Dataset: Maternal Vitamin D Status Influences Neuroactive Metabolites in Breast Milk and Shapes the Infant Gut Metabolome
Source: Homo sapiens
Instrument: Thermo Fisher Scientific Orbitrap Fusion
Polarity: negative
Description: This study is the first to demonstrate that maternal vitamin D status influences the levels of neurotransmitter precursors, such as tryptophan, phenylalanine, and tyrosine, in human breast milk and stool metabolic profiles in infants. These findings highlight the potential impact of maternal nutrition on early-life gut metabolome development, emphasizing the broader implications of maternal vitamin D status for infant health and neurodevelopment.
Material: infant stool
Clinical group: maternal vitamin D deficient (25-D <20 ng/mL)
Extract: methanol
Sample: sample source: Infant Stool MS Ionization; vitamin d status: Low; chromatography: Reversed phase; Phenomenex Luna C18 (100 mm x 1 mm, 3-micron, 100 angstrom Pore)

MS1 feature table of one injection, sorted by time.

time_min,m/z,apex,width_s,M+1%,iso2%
37.74,180.8996,3.1e4,112,-,-
37.76,144.0666,8.2e4,4,-,-
37.78,171.0663,2.6e4,146,-,-
37.80,121.0294,2.6e4,76,-,-
37.83,131.0713,4.3e4,9,-,-
37.84,129.0557,8.2e4,3,-,-
37.84,112.9855,6.5e4,5,-,-
37.84,131.0349,2.3e4,18,-,-
37.86,117.0192,8.5e4,2,-,-
37.86,131.0713,5.0e4,4,-,-
37.91,115.0036,2.3e4,15,-,-
37.91,117.0192,8.9e4,3,-,-
37.91,129.0557,8.2e4,8,-,-
37.92,112.9855,6.5e4,4,-,-
37.92,121.0294,2.6e4,2,-,-
37.93,145.0506,4.4e4,10,-,-
37.93,242.8875,2.3e4,20,-,-
37.95,131.0713,5.0e4,6,-,-
37.97,117.0192,8.7e4,4,-,-
37.97,112.9855,6.7e4,4,-,-
37.97,214.8800,5.4e4,11,-,-
37.97,259.8777,2.3e4,8,-,-
37.99,369.8434,4.1e4,13,-,-
37.99,324.8458,3.4e4,12,-,-
38.00,129.0557,8.4e4,5,-,-
38.00,269.9066,3.5e4,8,-,-
38.00,245.8948,2.3e4,7,-,-
38.00,145.0506,4.6e4,7,-,-
38.00,115.0036,4.0e4,6,-,-
38.00,249.8489,2.1e4,7,-,-
38.00,276.8678,2.1e4,7,-,-
38.01,224.9088,2.4e4,11,-,-
38.02,146.9386,7.9e4,8,-,-
38.02,207.9186,3.4e4,12,-,-
38.04,169.9927,2.9e4,176,-,-
38.06,121.0294,2.8e4,10,-,-
38.08,117.0192,8.7e4,5,-,-
38.08,115.0036,5.0e4,8,-,-
38.10,116.0352,2.3e4,84,-,-
38.10,180.9894,2.2e4,175,-,-
38.11,144.0666,8.9e4,26,-,-
38.11,133.0506,2.5e4,67,-,-
38.12,117.0192,9.0e4,5,-,-
38.13,145.0506,4.5e4,8,-,-
38.13,135.9709,2.5e4,25,-,-
38.14,131.0713,5.0e4,12,-,-
38.14,117.0556,2.2e4,109,-,-
38.14,121.0294,2.9e4,3,-,-
38.17,129.0557,8.6e4,7,-,-
38.17,121.0294,2.8e4,3,-,-
38.18,146.9386,9.1e4,47,-,-
38.23,112.9855,6.9e4,24,-,-
38.26,121.0294,2.7e4,2,-,-
38.27,131.0349,2.5e4,54,-,-
38.29,129.0557,8.3e4,2,-,-
38.33,121.0294,2.9e4,9,-,-
38.35,116.9285,1.3e5,2,-,-
38.35,117.0192,9.2e4,4,-,-
38.35,131.0713,4.9e4,6,-,-
38.36,144.0666,8.1e4,11,-,-
38.38,145.0506,4.4e4,6,-,-
38.40,131.0713,5.5e4,9,-,-
38.40,162.9824,4.3e4,6,-,-
38.41,117.0192,8.3e4,5,-,-
38.42,207.9312,1.3e5,22,-,-
38.44,135.9709,3.8e4,16,-,-
38.47,112.9855,6.7e4,3,-,-
38.48,129.0557,9.5e4,13,-,-
38.50,145.0506,4.4e4,3,-,-
38.51,144.0666,8.1e4,4,-,-
38.52,116.9285,1.3e5,5,-,-
38.53,121.0294,2.9e4,11,10,-
38.55,131.0713,5.0e4,2,-,-
38.57,144.0666,8.2e4,8,-,-
38.58,145.9307,1.4e5,1,-,-
38.58,129.0557,9.4e4,6,-,-
38.58,131.0713,5.7e4,9,-,-
38.58,145.0506,4.8e4,1,-,-
38.59,162.9824,3.6e4,11,-,-
38.60,116.9284,1.3e5,7,-,-
38.61,135.9709,6.0e4,10,-,-
38.62,177.0404,3.4e4,14,-,-
38.65,116.9286,1.3e5,3,-,-
38.67,115.0400,2.1e4,104,-,-
38.68,145.0506,4.4e4,2,-,-
38.68,145.9308,1.4e5,2,-,-
38.68,144.0666,7.7e4,2,-,-
38.70,121.0294,2.9e4,6,10,-
38.71,135.9710,1.2e5,4,-,-
38.71,116.9286,1.2e5,2,-,-
38.71,129.0557,9.2e4,6,-,-
38.71,145.0506,4.8e4,6,-,-
38.73,116.9284,1.3e5,10,-,-
38.74,121.0294,2.9e4,5,-,-
38.78,129.0557,9.2e4,2,-,-
38.78,112.9855,6.9e4,20,-,-
38.78,131.0713,5.3e4,9,-,-
38.80,145.0506,4.3e4,3,-,-
38.81,116.9285,1.3e5,7,-,-
38.81,129.0557,9.3e4,6,-,-
38.83,207.9312,1.1e5,29,-,-
38.83,144.0666,8.3e4,10,-,-
38.83,159.0663,2.4e4,169,-,-
38.86,121.0294,3.2e4,3,10,-
38.88,202.0716,2.1e4,4,-,-
38.90,131.0713,5.2e4,4,-,-
38.91,144.0666,8.1e4,13,-,-
38.92,145.0506,4.0e4,4,-,-
38.96,131.0349,2.3e4,16,-,-
38.98,145.0506,4.3e4,8,-,-
38.99,145.9308,1.3e5,14,-,-
38.99,141.0305,2.0e4,67,-,-
39.01,116.9285,1.3e5,10,-,-
39.01,117.0192,8.7e4,7,-,-
39.01,121.0294,2.9e4,6,-,-
39.04,162.9824,4.2e4,34,-,-
39.05,129.0556,9.2e4,3,-,-
39.05,131.0713,5.6e4,16,-,-
39.08,129.0556,8.7e4,2,-,-
39.10,145.0506,4.3e4,6,-,-
39.11,177.0404,3.4e4,37,-,-
39.14,116.9285,1.2e5,2,-,-
39.15,112.9855,8.5e4,10,-,-
39.15,144.0666,7.7e4,7,-,-
39.16,116.9284,1.2e5,2,-,-
39.17,202.0715,2.2e4,4,-,-
39.18,115.0400,2.3e4,33,-,-
39.18,145.9307,1.3e5,6,-,-
39.18,117.0192,8.6e4,3,-,-
39.18,145.0506,4.8e4,3,-,-
39.18,121.0294,3.1e4,4,-,-
39.19,103.0400,2.1e4,33,-,-
39.20,116.9284,1.2e5,2,-,-
39.20,112.9855,1.0e5,3,-,-
39.23,146.9386,8.2e4,9,-,-
39.23,121.0294,3.2e4,3,-,-
39.24,117.0192,7.7e4,5,-,-
39.25,116.9284,1.2e5,3,-,-
39.25,144.0666,7.9e4,5,-,-
39.28,145.0506,4.5e4,5,-,-
39.28,121.0294,3.5e4,2,-,-
39.28,116.9284,1.2e5,7,-,-
39.31,112.9855,1.2e5,8,-,-
39.31,145.9308,1.2e5,5,-,-
39.32,145.0506,4.2e4,2,-,-
39.33,129.0557,9.4e4,4,-,-
39.34,112.9855,1.1e5,2,-,-
39.36,112.9855,1.0e5,7,-,-
39.39,129.0557,9.6e4,3,-,-
39.39,146.9386,8.8e4,6,-,-
39.41,117.0556,2.3e4,41,-,-
39.44,129.0557,9.0e4,3,-,-
39.45,121.0294,3.5e4,8,-,-
